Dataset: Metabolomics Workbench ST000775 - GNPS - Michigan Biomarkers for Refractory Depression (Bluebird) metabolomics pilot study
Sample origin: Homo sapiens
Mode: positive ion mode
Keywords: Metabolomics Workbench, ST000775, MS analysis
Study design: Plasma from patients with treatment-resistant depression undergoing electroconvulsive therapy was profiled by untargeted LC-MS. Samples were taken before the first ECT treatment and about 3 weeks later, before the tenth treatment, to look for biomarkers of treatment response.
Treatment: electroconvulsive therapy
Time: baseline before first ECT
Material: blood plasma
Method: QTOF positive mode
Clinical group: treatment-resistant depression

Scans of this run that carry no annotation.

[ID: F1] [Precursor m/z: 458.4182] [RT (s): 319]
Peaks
458.421(100) 325.315(14)
174.150(13) 156.137(3)
440.419(2) 98.097(2)
303.983(1) 114.090(1)
441.273(1) 441.331(1)
$$$$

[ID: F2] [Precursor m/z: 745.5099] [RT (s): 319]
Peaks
713.490(100) 745.507(24)
642.407(4)
$$$$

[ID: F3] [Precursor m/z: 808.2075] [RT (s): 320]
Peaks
614.181(100) 808.206(62)
723.539(26) 664.478(11)
723.511(7) 664.443(6)
749.529(5) 642.401(5)
$$$$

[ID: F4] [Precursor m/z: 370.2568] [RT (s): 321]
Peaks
370.257(100) 162.947(28)
361.253(18) 262.252(17)
118.922(7) 353.344(7)
222.020(5) 136.933(4)
180.959(3) 239.143(2)
$$$$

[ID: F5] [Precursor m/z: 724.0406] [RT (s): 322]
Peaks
664.469(100) 540.474(92)
665.473(48) 541.479(36)
724.047(5)
$$$$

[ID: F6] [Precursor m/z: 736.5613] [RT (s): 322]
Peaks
678.510(100) 618.183(44)
736.555(36) 184.073(21)
617.175(11) 595.464(5)
676.220(4)
$$$$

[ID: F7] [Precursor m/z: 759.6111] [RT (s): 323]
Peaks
701.559(100) 184.074(32)
$$$$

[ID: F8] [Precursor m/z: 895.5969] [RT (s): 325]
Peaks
701.557(100) 184.073(20)
895.587(18)
$$$$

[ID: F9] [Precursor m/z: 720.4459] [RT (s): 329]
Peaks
621.347(100) 100.112(9)
184.069(4)
$$$$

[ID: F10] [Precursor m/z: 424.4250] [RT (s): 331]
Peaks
364.256(100) 364.757(34)
355.250(26) 239.152(18)
59.063(14) 162.944(14)
418.197(11) 250.257(9)
230.249(7) 184.080(7)
$$$$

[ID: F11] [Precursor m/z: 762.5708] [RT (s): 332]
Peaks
704.523(100) 762.575(56)
184.075(24)
$$$$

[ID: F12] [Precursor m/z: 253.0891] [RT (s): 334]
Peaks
195.036(100) 116.969(71)
59.063(39) 253.091(12)
134.980(5)
$$$$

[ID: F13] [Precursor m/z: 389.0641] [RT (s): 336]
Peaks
195.037(100) 116.969(30)
371.057(21) 389.067(5)
134.979(5)
$$$$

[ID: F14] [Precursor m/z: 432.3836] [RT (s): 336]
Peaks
195.040(100) 415.258(99)
238.089(96) 167.068(87)
237.087(65) 397.359(60)
196.039(46) 167.099(41)
165.089(39) 414.334(33)
$$$$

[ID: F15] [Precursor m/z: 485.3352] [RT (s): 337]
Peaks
485.339(100) 427.001(15)
467.347(11) 362.936(8)
191.108(5) 59.064(5)
324.321(3) 215.000(2)
291.182(1)
$$$$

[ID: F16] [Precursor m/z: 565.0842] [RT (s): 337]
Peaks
371.053(100) 195.036(30)
329.002(11) 310.997(7)
116.968(4)
$$$$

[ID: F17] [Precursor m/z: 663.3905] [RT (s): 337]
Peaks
217.019(100) 663.396(72)
469.362(47) 495.253(14)
551.339(9) 522.471(8)
607.392(7) 522.453(6)
469.323(6) 495.282(4)
$$$$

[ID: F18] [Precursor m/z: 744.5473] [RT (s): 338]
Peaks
744.550(100) 184.073(21)
730.547(9) 712.537(5)
685.486(4) 310.306(4)
195.045(3) 185.075(3)
561.505(2) 186.085(2)
$$$$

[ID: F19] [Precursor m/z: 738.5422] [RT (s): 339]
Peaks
738.546(100) 597.481(69)
184.076(12) 730.543(6)
679.485(5) 679.501(4)
721.516(4) 555.487(3)
$$$$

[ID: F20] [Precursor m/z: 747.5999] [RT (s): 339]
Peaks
747.599(100) 184.073(54)
689.557(28) 729.592(3)
742.524(2)
$$$$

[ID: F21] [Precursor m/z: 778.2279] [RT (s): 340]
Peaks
778.232(100) 184.074(72)
616.175(27) 355.073(17)
357.068(16) 371.109(14)
753.511(13) 752.520(12)
372.106(8) 447.126(7)
$$$$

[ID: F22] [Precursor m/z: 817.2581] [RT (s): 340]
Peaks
817.262(100) 219.175(20)
184.073(12) 759.582(12)
59.062(11) 730.527(10)
179.107(9) 800.535(8)
730.551(7) 744.459(7)
$$$$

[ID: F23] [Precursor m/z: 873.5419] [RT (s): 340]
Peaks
613.518(100) 679.362(90)
253.089(68) 873.534(57)
195.037(26) 813.520(18)
813.552(17) 776.550(16)
829.552(15) 752.497(15)
$$$$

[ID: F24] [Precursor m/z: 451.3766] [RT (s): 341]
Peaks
451.383(100) 409.327(57)
165.092(23) 177.091(22)
373.317(21) 151.077(14)
307.226(13) 247.168(12)
205.125(11) 251.159(10)
$$$$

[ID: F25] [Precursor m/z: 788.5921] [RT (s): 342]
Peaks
730.536(100) 788.589(23)
184.074(18)
$$$$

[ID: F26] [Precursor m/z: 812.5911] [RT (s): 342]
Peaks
754.536(100) 812.586(66)
618.181(22) 184.074(20)
627.533(14) 617.177(8)
$$$$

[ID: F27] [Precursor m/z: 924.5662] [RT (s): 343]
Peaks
730.540(100) 924.566(25)
184.074(12)
$$$$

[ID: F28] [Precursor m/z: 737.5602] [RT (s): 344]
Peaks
737.551(100) 678.475(27)
554.487(16) 514.495(1)
$$$$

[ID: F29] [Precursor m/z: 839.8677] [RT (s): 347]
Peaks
781.555(100) 184.073(11)
579.531(11) 780.548(6)
$$$$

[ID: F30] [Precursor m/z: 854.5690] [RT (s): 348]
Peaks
854.565(100) 577.519(27)
184.073(14) 837.544(4)
$$$$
